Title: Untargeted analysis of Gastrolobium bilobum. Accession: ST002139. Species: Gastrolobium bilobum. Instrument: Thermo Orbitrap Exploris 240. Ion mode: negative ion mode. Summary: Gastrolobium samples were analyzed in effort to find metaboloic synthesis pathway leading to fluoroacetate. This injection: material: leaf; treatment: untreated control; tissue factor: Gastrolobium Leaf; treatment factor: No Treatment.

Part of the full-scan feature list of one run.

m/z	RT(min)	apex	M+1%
307.935	1.14	1.3e5	-
552.274	1.14	8.7e4	-
287.150	1.14	6.4e4	-
68.014	1.14	4.9e4	-
257.023	1.14	7.0e4	-
209.067	1.14	5.9e4	-
215.092	1.14	4.8e4	-
253.031	1.15	2.0e5	-
357.004	1.15	5.0e4	-
134.047	1.15	4.7e4	-
184.036	1.15	6.0e4	-
57.976	1.15	4.5e4	-
340.921	1.15	1.2e5	-
227.056	1.15	1.0e5	-
132.868	1.15	4.7e5	-
304.990	1.15	6.2e4	-
412.146	1.15	5.7e4	-
299.919	1.15	4.4e4	-
254.001	1.15	1.6e5	-
436.875	1.15	7.7e4	-
355.024	1.15	4.6e4	-
324.958	1.15	4.4e4	-
262.905	1.16	5.6e4	-
163.986	1.16	4.9e4	-
272.026	1.16	2.7e5	-
317.088	1.16	1.5e5	-
417.079	1.17	1.5e5	-
226.801	1.17	5.3e4	-
342.987	1.17	1.1e5	-
323.023	1.17	7.7e4	-
235.997	1.17	6.0e4	-
143.035	1.17	5.4e4	-
281.036	1.17	4.1e5	-
441.161	1.17	1.0e5	-
311.050	1.17	8.8e4	-
388.992	1.17	5.8e4	-
146.035	1.17	5.6e4	-
68.996	1.17	7.4e4	-
131.035	1.17	5.9e4	-
129.976	1.18	9.0e4	-
456.172	1.18	7.9e4	-
439.182	1.18	7.8e4	-
340.097	1.18	7.3e4	-
162.940	1.18	4.9e4	-
391.136	1.18	8.9e4	-
302.045	1.18	5.0e4	-
547.158	1.18	4.4e4	-
263.039	1.18	1.1e5	-
282.039	1.18	6.0e4	-
195.051	1.18	5.6e5	-
407.052	1.18	1.4e5	-
275.906	1.18	7.5e4	-
291.073	1.18	7.2e4	-
187.019	1.18	4.9e4	-
489.198	1.18	4.7e4	-
393.102	1.19	6.1e4	-
144.943	1.19	5.7e4	-
149.046	1.19	3.2e5	-
325.114	1.19	3.6e5	15
185.022	1.19	1.1e5	-
321.083	1.19	5.3e4	-
506.188	1.19	4.7e4	-
144.992	1.19	4.5e4	-
325.078	1.20	1.5e5	-
212.041	1.20	1.3e5	-
315.085	1.20	7.9e4	-
328.079	1.20	5.6e4	-
216.884	1.20	4.4e4	-
147.066	1.20	2.9e5	-
496.240	1.20	8.5e4	-
348.093	1.20	4.4e4	-
248.922	1.20	9.6e4	-
188.895	1.20	5.6e4	-
68.996	1.21	1.0e5	-
586.214	1.21	4.9e4	-
238.009	1.21	4.4e4	-
449.203	1.21	9.6e4	-
239.903	1.21	9.2e4	-
213.883	1.21	8.0e4	-
189.853	1.21	4.6e4	-
240.902	1.21	1.0e5	-
163.929	1.21	5.7e4	-
371.005	1.21	4.9e4	-
207.919	1.21	2.7e5	-
168.887	1.21	1.0e5	-
79.018	1.21	6.6e4	-
80.002	1.21	5.4e4	-
243.899	1.22	3.2e5	-
425.195	1.22	1.2e5	-
124.984	1.22	1.1e5	-
231.938	1.22	4.7e4	-
258.025	1.22	2.9e5	-
466.193	1.22	1.6e5	-
186.898	1.22	1.4e5	-
245.895	1.22	1.2e5	-
68.996	1.22	1.0e5	-
84.009	1.22	9.5e4	-
353.849	1.22	4.9e4	-
503.211	1.22	9.8e4	-
510.089	1.22	6.7e4	-
197.963	1.22	6.5e4	-
209.067	1.22	4.5e4	-
379.100	1.23	5.8e4	-
195.906	1.23	4.4e4	-
224.909	1.23	2.0e5	-
144.923	1.23	1.6e5	-
212.885	1.23	1.4e5	-
447.093	1.23	1.4e5	-
240.036	1.23	6.3e4	-
184.993	1.23	5.3e4	-
362.109	1.23	4.8e4	-
309.119	1.23	5.7e4	-
361.113	1.23	5.2e4	-
547.157	1.24	5.8e4	-
461.166	1.24	1.5e5	19
326.109	1.24	8.7e4	-
298.078	1.24	5.7e4	-
377.109	1.24	1.4e5	-
331.104	1.24	1.0e5	-
478.157	1.25	2.7e5	21
394.099	1.25	1.6e5	-
340.125	1.25	1.0e5	-
489.198	1.25	5.8e4	-
323.135	1.25	1.5e5	-
194.924	1.25	6.8e4	-
265.877	1.25	6.3e4	-
250.003	1.25	5.3e4	-
568.261	1.25	2.5e5	34
189.077	1.25	1.4e5	-
506.188	1.25	1.2e5	-
328.125	1.25	7.4e4	-
210.867	1.25	4.5e4	-
458.152	1.25	3.4e5	30
189.932	1.25	1.6e5	-
188.949	1.25	5.0e4	-
167.056	1.25	4.8e4	-
551.271	1.26	2.1e5	35
159.887	1.26	8.0e4	-
541.242	1.26	5.6e4	-
358.081	1.26	5.4e4	-
275.880	1.26	4.6e4	-
431.133	1.26	7.2e4	-
390.871	1.26	4.4e4	-
68.996	1.26	9.2e4	-
145.942	1.26	5.1e4	-
180.813	1.26	4.7e4	-
199.887	1.26	8.5e4	-
153.900	1.26	5.8e4	-
425.176	1.26	4.5e4	-
456.172	1.27	1.3e5	-
439.182	1.27	1.1e5	-
501.196	1.27	7.7e4	-
197.009	1.27	6.2e4	-
387.134	1.27	3.5e5	24
192.929	1.27	1.4e5	-
161.082	1.27	1.3e5	-
182.897	1.27	5.8e4	-
437.128	1.27	2.8e5	-
311.135	1.27	7.0e4	-
162.893	1.27	4.6e4	-
189.852	1.27	4.6e4	-
359.111	1.27	3.2e5	15
199.850	1.27	5.8e4	-
326.830	1.28	5.0e4	-
487.125	1.28	5.7e4	-
102.949	1.28	1.2e5	-
438.130	1.28	5.4e4	-
482.789	1.28	5.3e4	-
441.161	1.29	1.9e5	-
338.859	1.29	6.2e4	-
103.004	1.29	5.5e5	-
311.062	1.29	1.2e5	-
68.996	1.29	1.0e5	-
227.054	1.29	5.2e4	-
255.011	1.29	4.8e4	-
229.000	1.29	9.6e4	-
146.923	1.29	8.5e4	-
199.942	1.29	5.6e4	-
305.001	1.29	4.8e4	-
360.055	1.30	5.0e5	14
427.182	1.30	9.6e4	-
410.052	1.30	9.1e4	-
288.965	1.30	7.8e4	-
492.136	1.30	5.1e4	-
310.061	1.30	4.6e5	-
284.036	1.30	2.0e5	13
444.172	1.30	1.5e5	-
362.109	1.30	7.4e4	-
291.036	1.30	7.2e4	-
227.061	1.30	6.2e4	-
187.889	1.30	5.3e4	-
155.874	1.30	2.0e5	-
350.073	1.30	1.8e5	-
301.015	1.30	1.7e5	-
362.875	1.30	1.4e5	-
379.100	1.30	1.3e5	-
68.996	1.30	9.4e4	-
231.937	1.30	8.2e4	-
283.042	1.30	7.7e4	-
189.889	1.30	4.7e4	-
